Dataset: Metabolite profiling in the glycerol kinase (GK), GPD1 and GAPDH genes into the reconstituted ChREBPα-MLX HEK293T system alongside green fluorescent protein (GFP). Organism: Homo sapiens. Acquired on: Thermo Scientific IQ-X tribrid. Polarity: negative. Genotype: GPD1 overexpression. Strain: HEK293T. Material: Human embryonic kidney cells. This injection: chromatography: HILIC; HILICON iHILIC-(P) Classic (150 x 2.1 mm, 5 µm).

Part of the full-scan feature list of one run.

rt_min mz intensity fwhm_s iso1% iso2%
6.51 192.033 2.4e4 7 - -
6.51 229.072 2.3e4 7 - -
6.51 170.997 2.3e4 6 - -
6.51 221.067 2.3e4 9 - -
6.51 302.136 2.2e4 5 - -
6.51 155.071 2.2e4 6 - -
6.51 112.988 2.0e4 17 - -
6.51 170.833 2.0e4 6 - -
6.51 186.113 2.0e4 7 - -
6.51 318.977 1.9e4 6 - -
6.51 289.104 1.8e4 9 - -
6.51 118.023 1.8e4 6 - -
6.51 233.103 1.8e4 9 - -
6.51 213.077 1.7e4 7 - -
6.51 159.077 1.7e4 10 - -
6.51 285.120 1.6e4 6 - -
6.51 359.157 1.5e4 8 - -
6.51 277.104 1.5e4 7 - -
6.51 141.030 1.5e4 5 - -
6.51 154.975 1.5e4 9 - -
6.51 143.046 1.5e4 7 - -
6.51 130.042 1.4e4 7 - -
6.51 184.061 1.4e4 24 - -
6.51 134.061 1.4e4 16 - -
6.51 174.041 1.3e4 5 - -
6.51 259.082 1.3e4 9 - -
6.51 353.949 1.3e4 6 - -
6.51 249.062 1.3e4 7 - -
6.53 157.062 1.7e5 21 7 -
6.53 115.040 1.5e5 6 - -
6.53 355.105 1.5e5 4 - -
6.53 285.045 1.1e5 9 - -
6.53 163.040 1.0e5 7 - -
6.53 136.892 7.9e4 12 - -
6.53 203.092 4.8e4 4 - -
6.53 261.109 4.2e4 6 - -
6.53 135.895 2.7e4 13 - -
6.53 219.087 2.6e4 7 - -
6.53 284.049 2.3e4 7 - -
6.53 304.062 2.2e4 6 - -
6.53 253.046 2.1e4 6 - -
6.53 259.104 1.8e4 6 - -
6.53 259.059 1.6e4 10 - -
6.53 243.098 1.3e4 24 - -
6.56 325.094 5.6e4 6 - -
6.56 341.171 5.6e4 6 - -
6.56 89.028 4.8e4 21 - -
6.56 369.121 3.4e4 6 - -
6.56 229.065 1.3e4 6 - -
6.58 228.051 1.1e5 6 - -
6.58 222.098 5.6e4 6 - -
6.58 211.083 3.7e4 6 - -
6.58 139.897 2.1e4 20 - -
6.61 177.040 1.3e5 6 - -
6.61 131.046 1.2e5 15 - -
6.61 114.902 6.6e4 23 - -
6.61 163.061 2.5e4 10 - -
6.61 271.103 2.5e4 9 - -
6.61 116.900 2.2e4 7 - -
6.61 219.027 2.1e4 7 - -
6.61 273.983 1.5e4 9 - -
6.63 261.055 1.1e5 7 - -
6.63 398.098 7.9e4 6 - -
6.63 164.038 3.7e4 6 - -
6.63 217.065 2.5e4 12 - -
6.63 206.103 2.3e4 7 - -
6.63 96.977 2.0e4 9 - -
6.63 132.066 1.5e4 7 - -
6.66 290.088 1.8e5 6 11 -
6.66 216.051 1.2e5 12 - -
6.66 159.066 1.1e5 9 - -
6.66 164.071 1.1e5 24 11 -
6.66 98.025 7.5e4 24 - -
6.66 191.019 6.7e4 17 - -
6.66 236.077 3.9e4 7 - -
6.66 197.808 2.6e4 8 - -
6.66 127.040 2.6e4 8 - -
6.66 148.044 2.5e4 27 - -
6.66 369.084 2.3e4 6 - -
6.66 236.114 2.2e4 6 - -
6.66 199.805 1.8e4 14 - -
6.66 98.061 1.7e4 8 - -
6.66 279.089 1.5e4 12 - -
6.66 366.121 1.3e4 8 - -
6.68 355.105 1.4e5 8 - -
6.68 617.204 1.2e5 6 - -
6.68 498.163 6.9e4 6 - -
6.68 445.157 6.1e4 6 - -
6.68 170.046 5.2e4 8 - -
6.68 143.071 4.2e4 12 - -
6.68 470.168 3.6e4 8 17 -
6.68 354.109 3.5e4 8 - -
6.68 270.812 2.9e4 60 - -
6.68 144.103 2.6e4 8 - -
6.68 156.066 2.5e4 14 - -
6.68 696.143 2.1e4 8 - -
6.68 233.066 2.0e4 18 - -
6.68 346.054 1.6e4 8 - -
6.68 175.025 1.6e4 15 - -
6.68 189.040 1.3e4 20 - -
6.71 320.092 1.4e5 8 11 -
6.71 235.021 5.7e4 6 - -
6.71 201.040 3.6e4 8 - -
6.71 251.070 2.4e4 6 - -
6.71 116.899 1.9e4 15 - -
6.71 279.048 1.4e4 8 - -
6.73 321.049 9.4e4 8 11 -
6.73 253.093 6.7e4 9 10 -
6.73 230.013 5.7e4 6 - -
6.73 202.083 4.3e4 8 - -
6.73 369.098 3.8e4 8 - -
6.73 157.014 2.6e4 8 - -
6.73 360.087 1.8e4 6 - -
6.73 417.108 1.6e4 6 - -
6.73 199.025 1.3e4 9 - -
6.76 175.061 1.8e5 8 7 -
6.76 161.057 1.4e5 8 - -
6.76 166.054 5.3e4 21 - -
6.76 289.069 4.1e4 8 - -
6.76 217.083 3.4e4 12 - -
6.76 248.023 3.4e4 6 - -
6.76 374.085 3.1e4 6 - -
6.76 191.056 3.1e4 11 - -
6.76 199.072 3.1e4 9 - -
6.76 234.044 3.0e4 6 - -
6.76 259.093 2.7e4 8 - -
6.76 200.056 2.5e4 8 - -
6.76 291.066 1.9e4 9 - -
6.76 247.040 1.8e4 6 - -
6.76 358.125 1.6e4 14 - -
6.76 140.035 1.4e4 12 - -
6.76 174.023 1.3e4 6 - -
6.78 173.093 1.8e5 6 6 -
6.78 208.934 6.8e4 9 - -
6.78 116.959 6.2e4 18 - -
6.78 194.906 4.7e4 9 - -
6.78 172.958 4.1e4 15 - -
6.78 140.996 3.2e4 20 - -
6.78 210.931 3.0e4 9 - -
6.78 116.928 2.5e4 12 - -
6.78 327.086 2.4e4 6 - -
6.78 277.051 2.0e4 8 - -
6.78 160.949 1.4e4 17 - -
6.81 161.045 1.9e5 11 7 -
6.81 282.065 1.6e5 9 9 4
6.81 267.065 1.5e5 9 8 -
6.81 275.054 4.6e4 11 - -
6.81 194.046 4.2e4 6 - -
6.81 223.025 3.9e4 8 - -
6.81 117.056 3.2e4 9 - -
6.81 170.997 2.4e4 11 - -
6.81 206.075 2.3e4 14 - -
6.81 193.035 2.2e4 6 - -
6.81 162.023 2.0e4 9 - -
6.81 94.982 1.9e4 26 - -
6.81 205.035 1.8e4 9 - -
6.81 330.061 1.7e4 8 - -
6.81 99.045 1.6e4 23 - -
6.81 288.120 1.6e4 9 - -
6.84 275.088 8.0e4 6 - -
6.84 203.056 7.9e4 8 7 8
6.84 265.148 6.3e4 12 - -
6.84 206.049 5.0e4 6 - -
6.84 281.081 4.6e4 8 - -
6.84 264.054 4.4e4 8 - -
6.84 399.095 4.2e4 6 - -
6.84 229.083 4.2e4 11 10 -
6.84 187.072 2.8e4 8 - -
6.84 369.121 2.5e4 15 - -
6.84 278.981 2.5e4 8 - -
6.84 443.121 2.5e4 6 - -
6.84 214.072 2.3e4 11 - -
6.84 299.024 1.8e4 8 - -
6.84 292.103 1.7e4 6 - -
6.84 486.109 1.7e4 6 - -
6.84 377.002 1.6e4 6 - -
6.84 115.051 1.3e4 8 - -
6.86 382.104 1.2e5 6 - -
6.86 427.126 4.8e4 11 16 -
6.86 407.080 4.8e4 8 - -
6.86 470.114 2.0e4 6 - -
6.86 253.056 1.7e4 14 - -
6.86 426.130 1.4e4 26 - -
6.89 572.079 3.8e4 8 - -
6.89 258.062 3.6e4 9 - -
6.89 245.078 3.4e4 11 - -
6.89 696.143 1.6e4 8 - -
6.91 304.071 4.5e4 15 11 -
6.91 999.109 1.9e4 6 - -
6.91 335.095 1.8e4 14 - -
6.94 874.095 1.9e5 6 27 31
6.94 125.007 1.6e5 7 - -
6.94 307.060 9.3e4 9 7 -
6.94 106.981 3.8e4 7 - -
6.94 503.112 3.6e4 7 17 -
6.94 81.953 3.4e4 7 - -
6.94 196.028 3.0e4 9 - -
6.94 364.092 2.8e4 12 14 -
6.94 124.373 1.7e4 7 - -
6.94 753.075 1.6e4 6 - -
